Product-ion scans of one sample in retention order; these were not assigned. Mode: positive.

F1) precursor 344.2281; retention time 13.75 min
ProductMz	Relative intensity
327.2710	100
316.1330	5
275.7750	24
265.0780	9
257.2680	6
179.0730	8
176.9390	8
164.8720	9
133.0120	80
122.9640	5
112.0201	11
88.9600	48

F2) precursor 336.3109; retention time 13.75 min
ProductMz	Relative intensity
319.1190	4
150.9921	100
133.0621	12
89.0400	40
84.9731	6

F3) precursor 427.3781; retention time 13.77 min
ProductMz	Relative intensity
343.1200	22
277.0270	46
273.8670	23
269.3051	40
204.0150	67
203.1190	100
185.0000	45
128.9760	90
111.0490	56
100.9590	95
85.0130	54
70.8940	75

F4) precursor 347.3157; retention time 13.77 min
ProductMz	Relative intensity
304.8280	52
278.9020	100
240.9510	41
228.0130	57
179.9200	34
169.0510	51
102.9090	80
85.0030	47
80.9880	43
72.9820	57
71.0510	73

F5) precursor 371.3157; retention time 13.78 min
ProductMz	Relative intensity
355.0390	4
268.2650	4
241.1980	4
146.9900	39
130.1510	3
129.0220	100
107.9500	2
101.0910	36
95.0910	2
72.9790	6
71.0430	10

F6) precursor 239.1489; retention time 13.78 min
ProductMz	Relative intensity
221.2630	29
197.0550	9
193.2360	7
179.0580	7
177.0241	11
171.1740	5
135.0490	6
119.0610	25
107.0411	6
95.0440	11
89.0090	100

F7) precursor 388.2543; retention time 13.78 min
ProductMz	Relative intensity
371.2810	46
327.1210	6
289.1160	11
264.9530	8
259.2040	14
226.0860	6
177.0920	7
167.0951	5
147.0160	63
131.1480	6
129.0811	100
113.0090	10
111.1521	25
89.1090	38

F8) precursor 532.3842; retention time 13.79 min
ProductMz	Relative intensity
515.3550	100
514.4650	8
449.3770	10
403.3331	37
347.1741	13
329.0410	10
277.2350	55
268.1940	11
221.0710	8
200.9230	12
150.9630	8
142.9990	12
121.0340	11
88.9780	41

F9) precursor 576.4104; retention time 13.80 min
ProductMz	Relative intensity
559.3870	100
558.6400	12
531.5430	10
486.4000	7
447.2830	32
321.2830	14
315.0660	11
304.7480	10
277.0790	36
218.7950	6
195.0480	10
177.1550	17
133.0071	28
89.0400	26

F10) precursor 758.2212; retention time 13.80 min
ProductMz	Relative intensity
741.7090	16
712.1270	7
689.9690	12
621.7440	8
503.1950	42
429.2390	27
428.8780	18
415.0070	14
354.9580	13
341.0050	15
325.1090	8
281.0630	100
265.1240	7
248.8440	14

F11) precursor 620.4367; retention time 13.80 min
ProductMz	Relative intensity
611.7230	26
603.8080	38
603.4210	100
491.3260	29
491.0140	39
348.9740	30
276.9740	40
271.0420	24
232.9470	36
191.2060	34
177.0300	93
144.9011	23
133.1230	65
89.1001	37

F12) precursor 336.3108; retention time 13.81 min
ProductMz	Relative intensity
301.1290	10
250.9120	8
232.9030	12
222.9000	9
171.1870	18
151.0500	100
133.0281	9
111.1210	7
88.9551	58
70.9671	8

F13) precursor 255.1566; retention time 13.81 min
ProductMz	Relative intensity
237.1831	34
219.0970	12
213.0970	18
187.0040	100
169.2060	33
109.0600	23
82.9940	13
56.9651	21

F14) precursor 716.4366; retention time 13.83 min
ProductMz	Relative intensity
699.3530	18
699.0400	17
551.2210	25
500.2440	18
373.4380	21
327.1630	17
249.0860	39
225.0470	44
220.9730	16
211.1631	26
133.0410	100
104.9690	56
88.9770	66
87.0560	29

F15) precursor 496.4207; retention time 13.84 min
ProductMz	Relative intensity
479.4441	17
420.7080	5
353.2930	5
285.2050	5
283.9840	7
283.1010	100
271.0340	10
242.9170	5
233.9400	5
197.0760	4
133.0160	30
89.1021	22
84.9920	5
73.0450	4

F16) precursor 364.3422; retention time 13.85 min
ProductMz	Relative intensity
347.3811	19
271.2460	8
194.9590	6
179.1210	65
159.8980	8
158.9571	7
151.1120	100
133.0880	16
117.0490	10
90.9970	23
89.0611	24
85.1100	15
72.9921	90
71.0831	17

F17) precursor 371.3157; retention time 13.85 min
ProductMz	Relative intensity
354.9920	5
259.1820	3
222.9220	3
184.9380	2
146.9380	47
131.0930	5
130.1120	2
129.0301	100
111.0411	70
101.0810	37
98.9320	6
89.0841	4
70.9790	11

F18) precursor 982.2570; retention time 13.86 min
ProductMz	Relative intensity
860.0840	45
698.0970	43
684.0311	47
609.0140	47
596.0280	53
594.7651	38
475.0670	36
356.0050	78
355.0750	93
239.0841	47
222.1081	52
221.1090	100
167.0530	66
149.0390	63

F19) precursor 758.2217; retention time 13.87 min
ProductMz	Relative intensity
741.5200	28
690.6971	10
621.6780	8
523.2870	8
503.5180	11
503.2110	32
502.9050	12
429.1190	14
415.0730	38
341.0420	32
326.9410	12
280.9680	100
264.9190	16
248.9480	10

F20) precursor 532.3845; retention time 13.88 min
ProductMz	Relative intensity
515.3320	100
514.8690	8
403.1891	46
349.2060	8
329.1011	12
321.1550	8
277.3000	8
233.2600	29
167.1511	11
164.9990	9
151.0220	16
143.0350	8
133.0860	43
89.0340	59

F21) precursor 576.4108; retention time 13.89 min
ProductMz	Relative intensity
559.4310	100
558.9611	14
461.2940	12
447.4220	33
431.2281	14
403.2780	9
359.2961	11
354.7470	18
304.9030	9
210.9601	8
164.9920	10
147.0710	10
133.1280	19
89.0500	21

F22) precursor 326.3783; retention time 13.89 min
ProductMz	Relative intensity
309.1750	91
308.7290	16
294.0941	9
284.3040	10
281.2380	12
280.0011	52
251.0630	16
249.1000	16
232.8770	14
228.2460	10
187.0030	20
183.9950	21
183.1170	100
95.0440	15

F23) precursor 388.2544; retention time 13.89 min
ProductMz	Relative intensity
371.2310	93
346.1720	4
314.3280	7
209.0440	5
204.9791	12
177.0480	11
169.1640	5
147.0310	67
133.1030	66
128.9881	100
110.9870	54
101.0801	23
89.0840	56
71.0081	19

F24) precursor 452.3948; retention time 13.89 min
ProductMz	Relative intensity
435.1690	18
416.4030	8
407.3200	7
317.0010	5
241.2200	4
239.1100	100
227.0460	23
217.1500	4
181.1360	4
179.9370	4
176.9990	5
133.0930	24
101.9700	4
88.9940	29

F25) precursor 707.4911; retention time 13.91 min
ProductMz	Relative intensity
700.4660	26
663.5021	100
608.3370	28
607.4090	14
607.0270	41
551.4170	27
529.6310	20
496.2951	15
495.5790	11
477.3680	24
439.5150	11
413.0540	16
363.9290	19
106.9420	24

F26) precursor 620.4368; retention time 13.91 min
ProductMz	Relative intensity
605.7610	22
603.3871	100
523.9100	25
417.1160	17
299.2730	19
277.1830	33
259.3091	17
239.1670	16
232.9590	48
199.9150	27
199.0370	48
177.0590	16
165.0551	28
133.0660	40

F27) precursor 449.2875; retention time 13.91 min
ProductMz	Relative intensity
449.2940	100
417.3330	5
414.2030	5
408.7090	5
405.4690	6
379.0340	9
365.2130	4
355.8200	3
342.2211	7
244.8810	10
177.1410	15
126.1100	3

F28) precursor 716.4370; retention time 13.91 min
ProductMz	Relative intensity
699.3940	71
595.3431	57
444.7310	25
373.3080	22
329.2421	17
309.1790	26
283.1541	18
271.0630	17
269.1390	19
227.0161	25
225.1010	76
133.1011	83
105.1001	45
89.0690	100

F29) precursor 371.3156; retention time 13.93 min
ProductMz	Relative intensity
299.0420	6
294.0320	4
285.0181	5
268.1640	5
265.2150	3
259.1750	10
242.0840	3
241.2340	4
147.0571	36
133.1360	6
129.0361	100
111.0820	55
101.0870	18
71.0730	9

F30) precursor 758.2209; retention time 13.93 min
ProductMz	Relative intensity
741.2590	8
621.6820	10
513.5651	9
503.0910	45
498.7390	11
429.1810	47
415.0970	15
341.1620	8
326.9290	13
299.0700	8
281.0471	100
266.9110	11
264.8740	15
249.0270	8

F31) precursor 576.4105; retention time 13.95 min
ProductMz	Relative intensity
559.4780	100
517.0781	12
515.4090	12
447.3440	43
425.0901	17
368.0800	15
315.1250	12
277.1590	36
233.0361	19
194.9550	12
176.8321	13
165.0920	15
133.0301	40
89.0720	39

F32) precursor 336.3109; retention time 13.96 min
ProductMz	Relative intensity
226.8911	11
158.8920	5
151.1560	100
133.1460	14
89.0790	46
84.8670	5
71.0300	4

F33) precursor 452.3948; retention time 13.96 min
ProductMz	Relative intensity
435.4900	18
434.1820	6
316.9301	5
248.7760	6
239.0210	100
208.9061	6
204.9541	7
195.0060	7
164.9960	7
151.0971	6
145.0720	8
133.0650	56
104.9580	6
89.1030	23

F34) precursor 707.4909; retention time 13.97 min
ProductMz	Relative intensity
705.4530	9
689.6281	20
665.2180	10
663.4760	24
619.7850	10
608.9730	16
607.5500	100
551.4550	14
495.3450	17
372.9520	8
299.8610	13
226.9440	7
131.9520	7

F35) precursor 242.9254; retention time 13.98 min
ProductMz	Relative intensity
226.9000	6
225.8580	8
224.9530	8
215.1661	7
179.0800	13
174.8860	10
159.9050	5
115.0420	11
107.0060	100
103.1130	10
95.0000	9

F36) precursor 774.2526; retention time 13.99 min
ProductMz	Relative intensity
757.3030	26
756.6930	7
727.5851	6
668.8690	5
667.1960	85
666.7070	10
666.2651	8
651.1560	100
650.4250	14
637.8851	10
580.6940	6
569.7961	11
545.1210	5
431.0690	7

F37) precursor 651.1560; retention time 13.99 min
ProductMz	Relative intensity
474.8900	10
419.9800	12
400.9390	25
358.9750	10
341.0001	22
299.1360	11
281.0260	24
267.0610	17
238.8930	12
224.7760	9
222.0260	17
221.0890	100
149.0030	68
147.0271	46

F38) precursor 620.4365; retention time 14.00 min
ProductMz	Relative intensity
603.4771	100
579.5940	19
447.4410	21
423.1240	20
416.7460	26
400.6780	26
277.3031	35
275.1370	26
195.0940	19
177.0610	20
163.0421	20
133.0670	56
121.1190	38
89.0620	66

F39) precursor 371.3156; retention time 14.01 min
ProductMz	Relative intensity
355.7120	3
355.0360	6
284.9660	7
258.8750	3
234.8360	2
147.0290	55
129.0181	100
111.0261	72
101.0850	25
72.9240	3
71.0121	21

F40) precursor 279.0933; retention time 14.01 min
ProductMz	Relative intensity
251.0051	83
233.2710	28
223.0610	100
219.2720	44
218.9460	35
205.0360	8
195.0820	26
171.7970	10
167.0810	43
149.0770	90
136.8540	6
103.0330	7
89.0440	5
58.9700	8

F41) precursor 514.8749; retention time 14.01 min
ProductMz	Relative intensity
431.0910	6
329.2400	5
311.0360	18
310.7310	11
295.3300	5
242.9361	100
242.0000	5
227.2750	6
174.9040	15
172.8740	6
171.0630	5
106.8630	30

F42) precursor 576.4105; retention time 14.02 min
ProductMz	Relative intensity
559.3690	100
504.5420	11
497.3130	10
487.2150	9
321.2561	31
315.8620	7
277.1591	52
259.0941	9
221.0830	9
218.9320	7
198.8891	10
165.1950	25
132.9860	21
89.1051	33

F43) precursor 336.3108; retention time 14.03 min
ProductMz	Relative intensity
300.1630	8
276.2550	9
238.1021	7
186.2090	6
179.9180	8
171.1021	19
151.1220	100
125.0190	6
106.8820	7
91.0050	8

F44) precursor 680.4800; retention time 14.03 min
ProductMz	Relative intensity
664.6140	3
664.2590	3
663.5050	100
607.9550	3
607.4371	59
606.6031	2
552.1230	2
551.4120	49
496.1950	2
495.2891	42
439.4740	2

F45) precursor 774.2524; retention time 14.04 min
ProductMz	Relative intensity
651.1130	24
489.0851	28
474.9680	59
429.0681	47
418.6540	19
401.3351	20
359.1310	17
354.9670	30
298.9530	23
239.0880	63
225.0471	25
221.1050	100
167.0061	31
149.0310	45

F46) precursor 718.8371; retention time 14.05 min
ProductMz	Relative intensity
703.0550	6
498.9500	14
446.9351	12
379.3560	8
375.1980	8
362.7420	13
310.6960	15
294.9520	6
242.8831	100
227.2130	6
106.9160	14

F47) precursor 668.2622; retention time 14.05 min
ProductMz	Relative intensity
430.1511	15
428.9590	19
413.1160	13
370.8670	51
369.1161	56
359.1390	32
355.0580	100
340.9731	31
299.1040	14
281.0430	26
259.9550	15
225.1540	21
223.0290	32
148.9830	22

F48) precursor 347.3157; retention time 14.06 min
ProductMz	Relative intensity
317.3470	23
278.9170	39
271.1340	41
227.0921	23
169.0650	26
151.1400	50
132.9910	40
128.0130	33
102.8760	29
89.1010	27
84.9431	100
80.9850	27
73.0840	34
71.0600	52

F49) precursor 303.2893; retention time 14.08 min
ProductMz	Relative intensity
264.8150	13
234.9210	11
200.8510	7
198.0831	13
176.2240	10
155.1940	12
114.1530	8
107.1180	35
103.0480	11
89.0010	10
85.0890	100
73.1081	35
71.0700	64
58.9550	26

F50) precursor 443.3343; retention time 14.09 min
ProductMz	Relative intensity
428.2420	6
427.2610	96
371.4380	8
315.2490	100
277.3230	9
271.0220	8
269.0770	20
233.2000	7
209.1160	9
165.1140	7
133.1191	22
128.9180	6
103.0710	6
88.9580	31

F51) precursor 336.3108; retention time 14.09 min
ProductMz	Relative intensity
273.2610	5
248.9730	4
243.0350	6
216.0130	3
207.2331	3
167.2180	5
152.0240	3
151.0300	100
133.0761	8
129.0030	3
111.0160	3
90.9240	4
89.0850	41
81.0101	18

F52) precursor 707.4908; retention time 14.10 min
ProductMz	Relative intensity
707.4890	100
664.6550	6
664.3040	4
663.5940	7
663.2510	16
640.4130	4
608.4020	5
607.4700	30
463.0470	5
442.6590	5
226.9560	4
199.0560	8
156.9410	4

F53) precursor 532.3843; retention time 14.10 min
ProductMz	Relative intensity
515.9651	7
515.4720	100
515.0840	9
486.4040	7
403.6970	7
403.2870	24
277.1810	17
233.2110	9
223.0860	6
221.7661	7
219.9091	6
209.2291	8
104.9701	6
88.9610	20

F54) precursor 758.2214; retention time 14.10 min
ProductMz	Relative intensity
741.7310	9
741.3990	19
741.0981	10
621.7810	16
503.0210	53
429.1690	52
428.8540	12
414.9471	23
354.9110	18
341.1690	17
340.8581	18
281.0320	100
264.8340	21
251.0270	10

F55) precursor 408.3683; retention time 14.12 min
ProductMz	Relative intensity
363.2770	38
273.2470	10
226.8490	11
223.0951	23
221.1250	14
195.1230	100
188.9460	13
183.0111	20
151.1260	9
147.1270	9
116.9910	11
105.0600	27
89.0490	49
71.0120	16

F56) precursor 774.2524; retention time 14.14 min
ProductMz	Relative intensity
757.2090	34
756.3600	12
755.5970	7
739.7021	6
739.2421	100
726.1870	5
725.1420	15
651.2940	20
637.2170	10
573.6451	7
523.7380	5
446.8080	5
373.0791	6
371.0450	13

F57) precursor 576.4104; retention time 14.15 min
ProductMz	Relative intensity
568.3571	14
559.7190	19
559.3391	100
499.7010	15
447.2890	12
353.0560	15
312.1950	13
305.0440	12
288.0720	13
277.2101	66
233.1340	26
177.0100	16
133.0750	46
89.0430	56

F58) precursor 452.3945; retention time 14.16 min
ProductMz	Relative intensity
435.1700	10
331.2450	9
248.9831	8
241.1620	7
240.0321	11
239.1351	100
226.9750	10
179.0640	6
176.9750	10
163.1251	14
145.0950	12
132.9650	40
115.0590	6
89.0690	41

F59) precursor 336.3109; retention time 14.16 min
ProductMz	Relative intensity
319.2891	13
295.1651	14
268.9330	7
268.1380	8
226.9250	6
151.0410	100
140.0640	5
103.1050	5
89.1111	37
73.0640	3
60.0760	4

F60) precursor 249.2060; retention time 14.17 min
ProductMz	Relative intensity
115.1260	6
58.9090	100
56.9070	16

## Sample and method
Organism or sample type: Komagataella phaffii
Instrument: Orbitrap ID-X
Study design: Lipidomics of the yeast Komagataella phaffii by reverse-phase LC-MS/MS and MSn on an Orbitrap ID-X. The data set serves lipid annotation using MS3 fragmentation; no experimental groups are compared.
Material: yeast cells
Method: reverse phase, positive mode, MSn (MS3) on Orbitrap ID-X
Data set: Komagataella phaffii lipids RP IDX
